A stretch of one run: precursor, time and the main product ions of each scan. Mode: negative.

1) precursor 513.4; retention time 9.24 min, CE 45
{102.5 → 21; 109.3 → 21; 111.0 → 20; 123.4 → 22; 130.0 → 26; 139.1 → 21; 189.3 → 24; 198.0 → 25; 207.1 → 21; 232.0 → 21; 247.9 → 20; 261.3 → 21; 276.1 → 20; 288.3 → 77; 334.6 → 21; 420.5 → 23; 428.5 → 21; 513.4 → 100}

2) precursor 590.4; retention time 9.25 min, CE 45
{102.4 → 70; 103.2 → 83; 104.4 → 83; 112.8 → 88; 121.3 → 79; 134.4 → 78; 153.9 → 90; 176.8 → 84; 183.3 → 100; 225.3 → 89; 231.4 → 79; 244.8 → 95; 262.8 → 97; 336.4 → 89; 357.7 → 92; 412.4 → 84; 481.4 → 87}

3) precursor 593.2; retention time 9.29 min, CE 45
{102.0 → 25; 107.8 → 26; 113.8 → 29; 138.7 → 24; 142.2 → 25; 150.3 → 26; 157.0 → 27; 167.4 → 27; 206.3 → 30; 269.1 → 27; 303.1 → 28; 396.8 → 24; 429.2 → 28; 464.1 → 30; 478.0 → 23; 503.6 → 24; 550.8 → 25; 593.2 → 100}

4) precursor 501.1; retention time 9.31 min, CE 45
{104.3 → 23; 107.5 → 19; 118.5 → 18; 129.0 → 19; 147.8 → 22; 149.6 → 19; 157.2 → 21; 159.0 → 18; 165.4 → 21; 173.8 → 19; 213.0 → 22; 231.8 → 21; 263.9 → 22; 266.7 → 24; 336.5 → 18; 341.6 → 17; 470.3 → 18; 501.1 → 100}

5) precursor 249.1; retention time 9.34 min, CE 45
{110.3 → 81; 113.9 → 86; 116.3 → 75; 120.0 → 84; 124.4 → 74; 131.3 → 83; 136.9 → 85; 150.6 → 84; 180.9 → 71; 203.6 → 100}

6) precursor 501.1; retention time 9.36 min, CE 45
{109.7 → 14; 111.2 → 15; 112.6 → 15; 143.1 → 18; 148.9 → 15; 150.4 → 18; 160.7 → 17; 163.0 → 17; 171.0 → 14; 227.1 → 19; 229.3 → 15; 285.8 → 18; 311.7 → 15; 484.5 → 18; 501.1 → 100}

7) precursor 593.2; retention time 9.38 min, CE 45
{121.3 → 18; 128.3 → 18; 138.9 → 22; 138.9 → 17; 150.6 → 18; 190.6 → 15; 237.9 → 18; 283.8 → 18; 287.8 → 23; 289.1 → 19; 349.3 → 20; 350.8 → 22; 351.9 → 20; 360.6 → 18; 418.4 → 21; 575.3 → 18; 593.2 → 100}

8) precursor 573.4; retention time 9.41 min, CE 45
{114.4 → 38; 115.2 → 31; 119.5 → 34; 121.9 → 34; 177.2 → 37; 226.5 → 36; 242.0 → 32; 255.7 → 33; 263.3 → 33; 288.3 → 85; 291.6 → 40; 335.9 → 34; 341.9 → 32; 402.5 → 30; 442.2 → 36; 512.3 → 36; 513.4 → 100; 573.4 → 73}

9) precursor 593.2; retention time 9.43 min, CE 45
{116.7 → 36; 131.3 → 32; 207.6 → 33; 216.1 → 30; 225.7 → 34; 376.7 → 32; 400.0 → 34; 485.0 → 37; 593.2 → 100}

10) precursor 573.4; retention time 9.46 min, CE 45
{124.3 → 43; 124.3 → 36; 152.2 → 34; 161.3 → 42; 187.6 → 47; 212.8 → 37; 223.8 → 35; 237.9 → 35; 288.3 → 83; 333.8 → 34; 345.8 → 38; 455.4 → 37; 482.2 → 43; 513.4 → 93; 571.5 → 36; 573.4 → 100}

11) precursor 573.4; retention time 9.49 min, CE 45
{115.9 → 34; 125.2 → 41; 131.7 → 34; 135.7 → 33; 162.1 → 37; 167.3 → 34; 225.5 → 32; 249.5 → 38; 275.1 → 37; 288.3 → 54; 291.5 → 34; 381.2 → 44; 471.4 → 34; 513.4 → 100; 573.4 → 63}

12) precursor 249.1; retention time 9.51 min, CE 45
{166.4 → 84; 217.2 → 78; 219.8 → 83; 228.7 → 100; 239.4 → 84}

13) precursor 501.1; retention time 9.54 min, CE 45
{103.8 → 18; 105.4 → 19; 130.2 → 20; 143.1 → 21; 149.6 → 18; 288.2 → 19; 306.4 → 21; 431.4 → 22; 457.7 → 18; 501.1 → 100}

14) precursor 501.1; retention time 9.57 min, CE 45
{126.5 → 16; 169.3 → 18; 191.4 → 18; 207.5 → 15; 243.2 → 19; 245.9 → 16; 258.9 → 16; 267.7 → 18; 268.5 → 19; 343.8 → 17; 396.7 → 16; 501.1 → 100}

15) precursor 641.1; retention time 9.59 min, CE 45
{116.4 → 74; 120.8 → 100; 130.4 → 79; 139.8 → 83; 142.2 → 82; 164.9 → 89; 182.5 → 79; 188.1 → 79; 189.0 → 72; 210.2 → 73; 270.7 → 70; 487.8 → 81}

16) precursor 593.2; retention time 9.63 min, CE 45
{113.2 → 20; 141.8 → 22; 169.9 → 20; 175.4 → 23; 180.7 → 26; 243.2 → 23; 275.5 → 23; 303.4 → 22; 329.8 → 22; 418.4 → 22; 490.0 → 22; 512.6 → 21; 519.5 → 23; 538.8 → 21; 540.3 → 25; 593.2 → 100}

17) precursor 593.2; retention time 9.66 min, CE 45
{100.4 → 18; 119.8 → 24; 131.1 → 21; 138.3 → 21; 158.5 → 21; 208.5 → 21; 210.2 → 23; 251.8 → 18; 255.7 → 24; 258.0 → 22; 262.8 → 24; 330.3 → 27; 465.6 → 27; 593.2 → 100}

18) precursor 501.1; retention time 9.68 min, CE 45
{103.3 → 30; 109.6 → 49; 110.8 → 31; 116.5 → 30; 147.4 → 32; 153.6 → 29; 172.5 → 35; 205.4 → 37; 237.1 → 28; 280.2 → 34; 332.9 → 29; 352.5 → 32; 431.4 → 29; 434.7 → 32; 442.9 → 40; 451.4 → 30; 501.1 → 100}

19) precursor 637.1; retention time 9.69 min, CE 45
{105.0 → 45; 111.0 → 45; 127.3 → 57; 130.4 → 53; 169.9 → 51; 175.2 → 53; 195.1 → 47; 196.1 → 48; 228.4 → 50; 286.7 → 46; 410.0 → 47; 443.9 → 60; 569.9 → 52; 637.1 → 100}

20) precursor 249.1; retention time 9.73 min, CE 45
{100.9 → 75; 107.7 → 73; 111.6 → 73; 113.0 → 76; 146.6 → 79; 149.7 → 76; 181.3 → 73; 221.6 → 87; 249.1 → 100}

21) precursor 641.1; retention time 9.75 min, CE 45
{103.6 → 86; 109.5 → 73; 114.0 → 78; 126.0 → 83; 132.4 → 73; 144.1 → 92; 147.8 → 100; 159.7 → 75; 165.4 → 80; 170.4 → 77; 175.9 → 86; 180.1 → 79; 207.1 → 75; 553.8 → 72; 567.0 → 85; 568.1 → 97; 620.6 → 85; 626.9 → 75}

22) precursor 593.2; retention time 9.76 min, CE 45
{129.7 → 21; 139.8 → 28; 150.1 → 22; 151.7 → 20; 153.8 → 21; 171.9 → 20; 182.1 → 19; 185.7 → 19; 212.2 → 20; 217.9 → 20; 237.6 → 20; 269.5 → 17; 451.2 → 23; 507.2 → 21; 507.4 → 21; 593.2 → 100}

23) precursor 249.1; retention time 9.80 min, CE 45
{118.0 → 78; 141.3 → 97; 149.6 → 94; 189.3 → 81; 247.2 → 100}

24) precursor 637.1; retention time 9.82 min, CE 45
{107.1 → 55; 117.3 → 61; 122.6 → 59; 128.8 → 56; 223.3 → 72; 233.7 → 60; 240.1 → 60; 305.1 → 81; 352.6 → 86; 354.9 → 64; 454.5 → 68; 637.1 → 100}

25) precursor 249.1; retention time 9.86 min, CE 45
{125.9 → 78; 153.3 → 100; 174.8 → 85; 211.8 → 86}

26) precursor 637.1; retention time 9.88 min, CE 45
{101.1 → 72; 101.4 → 73; 102.9 → 88; 103.9 → 100; 107.3 → 68; 117.4 → 65; 121.9 → 67; 133.3 → 68; 146.5 → 68; 151.0 → 88; 186.9 → 80; 188.6 → 81; 195.5 → 66; 196.6 → 75; 227.4 → 72; 263.2 → 83; 422.5 → 80; 578.8 → 67}

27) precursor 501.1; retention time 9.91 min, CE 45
{103.8 → 23; 104.5 → 27; 108.3 → 27; 109.7 → 27; 134.6 → 28; 144.6 → 27; 169.7 → 22; 185.3 → 23; 316.0 → 26; 387.7 → 32; 390.0 → 27; 501.1 → 100}

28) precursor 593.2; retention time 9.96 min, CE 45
{103.0 → 34; 107.0 → 35; 115.8 → 33; 148.7 → 38; 235.3 → 35; 280.6 → 36; 311.0 → 36; 326.6 → 33; 392.5 → 43; 459.1 → 35; 582.5 → 33; 593.2 → 100}

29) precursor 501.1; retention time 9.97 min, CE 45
{104.8 → 29; 129.4 → 22; 135.8 → 28; 150.2 → 22; 173.0 → 25; 180.5 → 26; 230.4 → 25; 252.9 → 24; 269.2 → 26; 306.6 → 23; 324.3 → 29; 362.7 → 29; 489.0 → 24; 501.1 → 100}

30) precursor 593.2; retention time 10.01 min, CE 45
{100.9 → 26; 103.0 → 18; 121.5 → 21; 137.1 → 18; 137.6 → 23; 154.4 → 21; 192.9 → 21; 237.1 → 18; 278.1 → 20; 299.9 → 18; 426.2 → 20; 445.5 → 22; 458.5 → 20; 475.5 → 21; 593.2 → 100}

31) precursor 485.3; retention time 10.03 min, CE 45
{108.7 → 38; 111.7 → 42; 125.0 → 42; 126.9 → 42; 141.8 → 38; 169.0 → 46; 176.7 → 38; 208.1 → 40; 261.3 → 40; 315.5 → 46; 439.7 → 43; 485.3 → 100}

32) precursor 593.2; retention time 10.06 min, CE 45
{102.1 → 32; 115.5 → 40; 117.9 → 32; 129.3 → 32; 180.1 → 47; 186.7 → 34; 187.8 → 34; 228.4 → 37; 258.0 → 39; 382.3 → 32; 522.4 → 33; 593.2 → 100}

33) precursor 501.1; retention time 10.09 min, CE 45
{101.1 → 30; 107.6 → 31; 119.0 → 33; 124.3 → 31; 132.7 → 33; 144.6 → 26; 145.3 → 30; 150.1 → 33; 163.7 → 28; 174.8 → 28; 180.2 → 37; 190.3 → 26; 227.1 → 32; 320.9 → 30; 339.4 → 28; 445.9 → 26; 497.0 → 35; 501.1 → 100}

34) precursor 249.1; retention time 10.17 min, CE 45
{106.9 → 80; 108.9 → 88; 110.0 → 83; 126.4 → 92; 132.6 → 96; 140.0 → 89; 141.0 → 86; 158.9 → 90; 173.3 → 98; 219.0 → 97; 228.7 → 100; 233.2 → 93; 243.2 → 98}

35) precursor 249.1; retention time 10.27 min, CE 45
{101.7 → 84; 104.1 → 100; 112.0 → 87; 113.9 → 79; 119.7 → 87; 147.3 → 88; 174.4 → 97; 211.4 → 95; 239.1 → 94}

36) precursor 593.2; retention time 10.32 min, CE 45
{102.3 → 34; 122.5 → 35; 136.4 → 39; 141.3 → 33; 154.2 → 35; 182.5 → 38; 295.9 → 41; 384.4 → 33; 593.2 → 100}

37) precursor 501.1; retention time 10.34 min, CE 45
{112.1 → 20; 131.6 → 21; 148.0 → 24; 151.7 → 20; 167.6 → 23; 186.2 → 24; 190.9 → 21; 203.6 → 22; 228.1 → 20; 235.6 → 22; 343.1 → 21; 389.6 → 24; 408.5 → 25; 439.9 → 23; 462.4 → 25; 488.1 → 21; 493.7 → 24; 501.1 → 100}

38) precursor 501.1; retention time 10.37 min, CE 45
{107.7 → 37; 116.2 → 43; 124.8 → 34; 126.1 → 36; 127.5 → 37; 217.8 → 38; 270.7 → 38; 273.2 → 37; 282.1 → 46; 416.1 → 38; 501.1 → 100}

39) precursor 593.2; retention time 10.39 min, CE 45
{103.2 → 42; 110.7 → 42; 112.7 → 44; 126.3 → 45; 127.8 → 43; 139.7 → 43; 146.5 → 42; 219.3 → 37; 247.5 → 46; 278.8 → 39; 290.1 → 44; 291.4 → 41; 315.4 → 39; 335.2 → 38; 345.6 → 40; 379.7 → 59; 567.6 → 46; 593.2 → 100}

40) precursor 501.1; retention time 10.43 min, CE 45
{103.0 → 15; 103.8 → 19; 104.9 → 18; 106.2 → 21; 111.7 → 20; 114.5 → 20; 119.2 → 21; 130.3 → 21; 135.9 → 19; 208.5 → 21; 228.7 → 23; 288.2 → 21; 343.2 → 23; 345.8 → 18; 407.3 → 19; 501.1 → 100}

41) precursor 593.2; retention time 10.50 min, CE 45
{129.0 → 27; 139.5 → 27; 145.9 → 25; 147.3 → 27; 157.0 → 30; 185.0 → 30; 198.1 → 24; 303.5 → 24; 325.8 → 32; 391.3 → 29; 434.1 → 31; 446.9 → 26; 593.2 → 100}

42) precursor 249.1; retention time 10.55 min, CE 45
{106.3 → 92; 117.6 → 81; 126.5 → 87; 132.8 → 81; 137.3 → 100; 144.8 → 80; 154.6 → 87; 167.3 → 89; 192.0 → 75; 193.7 → 77; 215.1 → 92; 234.3 → 98; 236.4 → 78}

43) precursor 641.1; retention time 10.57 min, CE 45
{108.7 → 95; 114.6 → 78; 127.1 → 78; 135.1 → 77; 144.2 → 79; 195.1 → 100; 212.4 → 93; 242.5 → 90; 332.8 → 100; 348.8 → 84; 426.6 → 85; 427.1 → 100; 556.7 → 90; 571.8 → 95}

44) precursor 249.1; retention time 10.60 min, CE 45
{106.1 → 59; 112.8 → 61; 122.2 → 51; 122.6 → 60; 125.1 → 60; 129.0 → 67; 163.5 → 55; 177.8 → 57; 184.2 → 81; 208.3 → 60; 214.1 → 53; 215.7 → 56; 249.1 → 100}

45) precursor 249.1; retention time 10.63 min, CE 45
{106.5 → 88; 108.2 → 88; 120.8 → 86; 140.2 → 74; 151.1 → 80; 154.6 → 80; 198.1 → 80; 202.1 → 100; 222.9 → 89; 238.5 → 88}

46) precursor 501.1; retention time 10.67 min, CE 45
{115.5 → 24; 161.2 → 32; 178.7 → 28; 180.4 → 29; 249.7 → 24; 287.5 → 22; 298.9 → 26; 350.7 → 24; 410.8 → 26; 466.4 → 27; 471.5 → 29; 482.5 → 25; 501.1 → 100}

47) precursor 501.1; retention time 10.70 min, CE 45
{101.6 → 21; 105.8 → 25; 122.0 → 27; 145.4 → 22; 192.7 → 24; 239.3 → 25; 361.5 → 23; 375.3 → 26; 381.2 → 22; 446.2 → 26; 501.1 → 100}

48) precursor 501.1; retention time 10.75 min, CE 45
{104.0 → 17; 107.2 → 18; 114.3 → 22; 117.4 → 18; 119.1 → 21; 144.0 → 23; 181.8 → 18; 195.1 → 21; 206.7 → 21; 220.5 → 18; 237.1 → 18; 241.7 → 26; 264.6 → 18; 302.3 → 19; 319.0 → 18; 375.7 → 18; 501.1 → 100}

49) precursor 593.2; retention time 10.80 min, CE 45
{108.9 → 26; 115.6 → 32; 130.3 → 26; 152.8 → 23; 154.9 → 27; 164.8 → 24; 166.8 → 23; 175.2 → 25; 176.9 → 27; 187.9 → 24; 210.9 → 25; 258.6 → 23; 286.8 → 27; 321.3 → 28; 347.1 → 24; 377.4 → 24; 461.2 → 26; 593.2 → 100}

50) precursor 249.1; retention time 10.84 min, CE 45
{100.7 → 97; 103.3 → 97; 105.7 → 87; 110.4 → 96; 113.3 → 95; 184.9 → 100; 195.9 → 95; 200.1 → 89}

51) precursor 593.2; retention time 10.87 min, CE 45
{106.7 → 36; 123.1 → 35; 129.4 → 39; 160.6 → 48; 168.2 → 34; 194.7 → 32; 208.3 → 37; 218.3 → 30; 219.0 → 38; 225.5 → 44; 228.0 → 38; 258.1 → 34; 387.9 → 34; 420.2 → 41; 476.9 → 37; 501.2 → 34; 581.1 → 35; 593.2 → 100}

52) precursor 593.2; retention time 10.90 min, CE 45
{102.6 → 34; 103.9 → 34; 109.1 → 38; 112.1 → 32; 112.9 → 30; 113.6 → 38; 117.1 → 35; 128.0 → 41; 136.7 → 37; 156.5 → 36; 166.7 → 34; 207.8 → 35; 255.8 → 32; 334.3 → 36; 338.7 → 37; 593.2 → 100}

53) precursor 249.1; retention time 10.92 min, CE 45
{100.4 → 85; 119.2 → 100; 125.5 → 90; 135.5 → 72; 143.0 → 83; 183.8 → 98; 198.5 → 83; 207.1 → 78; 235.9 → 83}

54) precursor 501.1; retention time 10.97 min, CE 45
{108.4 → 19; 110.4 → 20; 133.5 → 22; 158.8 → 19; 186.5 → 22; 218.0 → 23; 231.2 → 21; 239.9 → 22; 249.7 → 22; 477.8 → 21; 501.1 → 100}

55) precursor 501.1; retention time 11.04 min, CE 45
{101.3 → 19; 104.0 → 19; 120.7 → 20; 154.9 → 19; 171.0 → 19; 195.1 → 24; 232.3 → 21; 247.0 → 26; 268.9 → 25; 282.7 → 20; 302.4 → 20; 337.0 → 22; 342.4 → 20; 361.7 → 21; 384.3 → 24; 450.7 → 23; 454.2 → 21; 501.1 → 100}

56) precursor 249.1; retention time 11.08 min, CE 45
{105.1 → 88; 110.4 → 89; 111.6 → 91; 121.9 → 89; 122.6 → 86; 150.3 → 88; 180.3 → 90; 191.7 → 86; 219.1 → 100}

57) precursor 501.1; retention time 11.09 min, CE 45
{112.3 → 28; 113.0 → 29; 118.2 → 25; 151.2 → 24; 165.4 → 24; 186.8 → 23; 289.5 → 22; 303.5 → 27; 501.1 → 100}

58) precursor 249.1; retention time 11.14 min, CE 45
{105.0 → 61; 108.2 → 61; 108.8 → 53; 111.5 → 53; 123.1 → 58; 125.9 → 52; 136.6 → 64; 138.4 → 72; 155.3 → 62; 202.9 → 67; 211.0 → 64; 226.0 → 56; 249.2 → 100}

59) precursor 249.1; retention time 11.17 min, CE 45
{111.9 → 88; 120.2 → 83; 124.2 → 100; 216.2 → 84; 221.4 → 99; 231.1 → 80; 239.2 → 76; 243.3 → 91}

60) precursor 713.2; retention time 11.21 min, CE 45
{118.5 → 45; 119.7 → 52; 123.2 → 48; 171.3 → 48; 192.1 → 61; 205.1 → 45; 215.3 → 46; 298.4 → 52; 321.8 → 50; 431.0 → 45; 438.6 → 45; 599.9 → 46; 679.9 → 47; 713.2 → 100}

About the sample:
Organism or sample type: Hevea guianensis
Acquired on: Thermo LTQ XL
Material: latex
Method: negative mode, reversed phase C18
Run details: chromatography: Reversed phase; CERI L-column3 C18 Metal-Free column (100 x 2mm, 2µm)
Data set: Comprehensive lipidomic analysis of six Hevea species and varieties related to latex biosynthesis
